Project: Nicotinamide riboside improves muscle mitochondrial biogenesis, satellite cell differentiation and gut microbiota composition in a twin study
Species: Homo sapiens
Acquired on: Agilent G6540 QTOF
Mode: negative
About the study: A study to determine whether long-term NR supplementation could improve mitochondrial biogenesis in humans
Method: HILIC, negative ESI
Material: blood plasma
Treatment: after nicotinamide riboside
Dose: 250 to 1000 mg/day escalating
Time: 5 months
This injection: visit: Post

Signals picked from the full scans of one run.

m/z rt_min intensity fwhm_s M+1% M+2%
651.006 0.46 1.5e3 7 - -
759.007 0.46 1.5e3 17 - -
741.004 0.46 1.5e3 30 - -
687.006 0.46 1.5e3 21 - -
737.001 0.46 1.4e3 32 - -
809.004 0.46 1.4e3 26 - -
777.006 0.46 1.4e3 45 - -
767.006 0.46 1.4e3 32 - -
282.995 0.46 1.4e3 38 - -
897.006 0.46 1.3e3 10 - -
969.009 0.46 1.3e3 22 - -
270.999 0.46 1.3e3 6 - -
889.000 0.46 1.3e3 15 - -
943.007 0.46 1.3e3 28 - -
801.005 0.46 1.3e3 31 - -
865.006 0.46 1.2e3 20 - -
923.009 0.46 1.2e3 31 - -
819.004 0.46 1.2e3 15 - -
817.005 0.46 1.2e3 11 - -
238.997 0.46 1.2e3 24 - -
925.011 0.46 1.2e3 20 - -
965.008 0.46 1.1e3 13 - -
873.007 0.46 1.1e3 50 - -
891.006 0.46 1.1e3 26 - -
939.009 0.46 1.1e3 20 - -
310.993 0.46 1.0e3 33 - -
727.004 0.47 1.6e3 13 - -
176.998 0.47 1.5e3 5 - -
883.008 0.47 1.5e3 10 - -
779.007 0.47 1.5e3 39 - -
242.989 0.47 1.5e3 16 - -
224.997 0.47 1.4e3 10 - -
805.007 0.47 1.4e3 18 - -
841.008 0.47 1.3e3 42 - -
903.008 0.47 1.3e3 29 - -
893.008 0.47 1.3e3 18 - -
791.003 0.47 1.2e3 35 - -
977.006 0.47 1.2e3 18 - -
848.998 0.47 1.1e3 8 - -
206.990 0.47 1.1e3 7 - -
1007.009 0.47 1.1e3 24 - -
1005.011 0.47 1.0e3 31 - -
979.007 0.47 1.0e3 5 - -
987.015 0.47 1.0e3 8 - -
1015.011 0.47 9.9e2 21 - -
1027.009 0.47 9.8e2 7 - -
974.999 0.47 9.6e2 7 - -
947.014 0.47 9.6e2 7 - -
292.987 0.48 1.6e3 6 - -
757.002 0.48 1.5e3 17 - -
755.007 0.48 1.4e3 9 - -
843.004 0.48 1.4e3 21 - -
821.005 0.48 1.4e3 58 - -
887.004 0.48 1.3e3 11 - -
813.008 0.48 1.3e3 9 - -
1025.012 0.48 1.1e3 12 - -
328.994 0.49 1.3e3 27 - -
863.005 0.49 1.3e3 64 - -
702.997 0.49 1.3e3 3 - -
209.003 0.49 1.0e3 4 - -
296.997 0.50 1.6e3 39 - -
739.007 0.50 1.4e3 22 - -
955.013 0.50 1.1e3 7 - -
1135.019 0.50 1.0e3 7 - -
725.005 0.51 1.6e3 9 - -
292.990 0.51 1.5e3 24 - -
823.003 0.51 1.1e3 7 - -
869.007 0.51 1.0e3 38 - -
633.003 0.52 1.6e3 8 - -
961.006 0.52 9.6e2 13 - -
951.008 0.54 1.1e3 15 - -
899.008 0.54 1.0e3 37 - -
995.009 0.54 9.7e2 6 - -
288.994 0.55 1.5e3 7 - -
797.002 0.55 1.3e3 32 - -
524.996 0.57 1.5e3 18 - -
744.994 0.58 1.1e3 6 - -
703.005 0.60 1.2e3 4 - -
272.996 0.60 1.1e3 5 - -
823.014 0.61 1.0e3 6 - -
603.002 0.62 1.3e3 7 - -
710.996 0.62 9.7e2 3 - -
702.998 0.64 1.2e3 6 - -
709.001 0.65 1.4e3 40 - -
714.998 0.65 1.4e3 15 - -
532.994 0.66 1.6e3 6 - -
248.996 0.66 1.5e3 4 - -
569.004 0.66 1.5e3 5 - -
665.004 0.66 1.4e3 7 - -
629.001 0.66 1.3e3 26 - -
813.002 0.66 1.2e3 15 - -
855.005 0.66 1.2e3 41 - -
168.990 0.66 1.2e3 13 - -
256.990 0.67 1.6e3 9 - -
280.991 0.67 1.5e3 15 - -
711.007 0.67 1.5e3 7 - -
224.997 0.67 1.3e3 9 - -
755.002 0.67 1.3e3 14 - -
380.992 0.67 1.2e3 9 - -
510.993 0.67 1.2e3 5 - -
442.991 0.67 1.2e3 12 - -
851.006 0.67 1.2e3 24 - -
957.002 0.67 1.1e3 11 - -
635.003 0.67 1.0e3 8 - -
113.989 0.67 1.0e3 20 - -
278.993 0.67 1.0e3 7 - -
250.994 0.68 1.6e3 21 - -
611.003 0.68 1.5e3 38 - -
346.992 0.68 1.5e3 10 - -
1586.133 0.68 1.4e3 3 - -
252.990 0.68 1.3e3 10 - -
807.004 0.68 1.2e3 37 - -
725.001 0.68 1.1e3 17 - -
799.006 0.68 1.1e3 12 - -
278.990 0.68 1.1e3 13 - -
272.992 0.68 1.0e3 4 - -
919.003 0.68 1.0e3 11 - -
442.998 0.69 1.4e3 4 - -
640.999 0.69 1.4e3 17 - -
742.537 0.69 1.1e3 5 - -
602.998 0.70 1.4e3 8 - -
597.004 0.70 1.3e3 9 - -
819.006 0.70 1.2e3 32 - -
703.007 0.70 1.1e3 4 - -
817.012 0.70 1.0e3 4 - -
222.998 0.70 1.0e3 17 - -
623.000 0.71 1.5e3 22 - -
761.007 0.71 1.3e3 10 - -
753.005 0.71 1.2e3 17 - -
282.999 0.71 1.1e3 4 - -
792.532 0.72 1.4e3 6 41 55
246.992 0.72 1.1e3 6 - -
977.008 0.72 1.0e3 18 - -
322.999 0.74 1.4e3 6 - -
482.996 0.75 1.6e3 12 - -
545.001 0.75 1.3e3 4 - -
733.000 0.75 1.2e3 10 - -
432.993 0.76 1.5e3 4 - -
465.001 0.76 1.5e3 7 - -
180.878 0.76 1.3e3 7 - -
446.992 0.76 1.3e3 4 - -
236.986 0.76 1.2e3 2 - -
891.005 0.76 9.8e2 18 - -
674.997 0.77 1.3e3 14 - -
769.002 0.77 1.2e3 37 - -
278.987 0.77 1.0e3 15 - -
256.987 0.78 1.2e3 13 - -
750.999 0.79 1.3e3 4 - -
744.997 0.79 1.2e3 9 - -
839.006 0.79 1.0e3 60 - -
759.001 0.79 1.0e3 4 - -
817.004 0.80 1.2e3 12 45 -
240.989 0.80 1.1e3 6 - -
889.006 0.80 9.6e2 21 - -
561.000 0.81 1.4e3 10 - -
743.002 0.81 1.1e3 12 - -
597.001 0.83 1.5e3 5 - -
428.997 0.83 1.2e3 6 - -
304.990 0.83 1.1e3 4 - -
887.000 0.83 1.1e3 13 - -
398.994 0.83 1.1e3 11 - -
865.007 0.84 1.0e3 32 - -
236.982 0.84 1.0e3 6 - -
436.989 0.85 1.3e3 7 - -
449.004 0.85 1.2e3 5 - -
725.004 0.86 1.1e3 8 - -
751.007 0.87 1.2e3 9 - -
602.995 0.87 1.2e3 9 - -
855.660 0.87 1.2e3 4 - -
394.991 0.90 1.4e3 3 - -
385.169 0.90 1.2e3 4 - -
847.002 0.91 1.1e3 21 - -
608.995 0.92 1.2e3 11 - -
474.997 0.92 9.8e2 4 - -
744.995 0.93 1.0e3 5 - -
342.993 0.94 1.5e3 5 - -
546.993 0.94 1.3e3 6 - -
630.994 0.94 1.2e3 5 - -
813.004 0.94 1.2e3 25 - -
773.582 0.94 1.1e3 4 - -
292.992 0.94 9.9e2 9 - -
601.002 0.95 1.3e3 8 - -
739.001 0.96 1.1e3 71 - -
762.999 0.96 1.1e3 8 - -
482.991 0.97 1.2e3 2 - -
781.010 0.97 1.1e3 7 - -
792.996 0.97 1.0e3 7 - -
252.990 0.98 1.3e3 13 - -
600.994 0.98 1.0e3 4 - -
256.986 0.99 1.4e3 4 - -
354.992 0.99 1.3e3 11 - -
751.003 1.00 1.2e3 50 - -
481.003 1.02 1.6e3 5 - -
620.993 1.02 1.5e3 15 - -
965.009 1.02 1.1e3 35 - -
917.010 1.02 9.9e2 12 - -
621.001 1.03 1.5e3 23 - -
424.995 1.03 1.5e3 16 - -
661.003 1.03 1.5e3 23 - -
442.994 1.03 1.5e3 24 - -
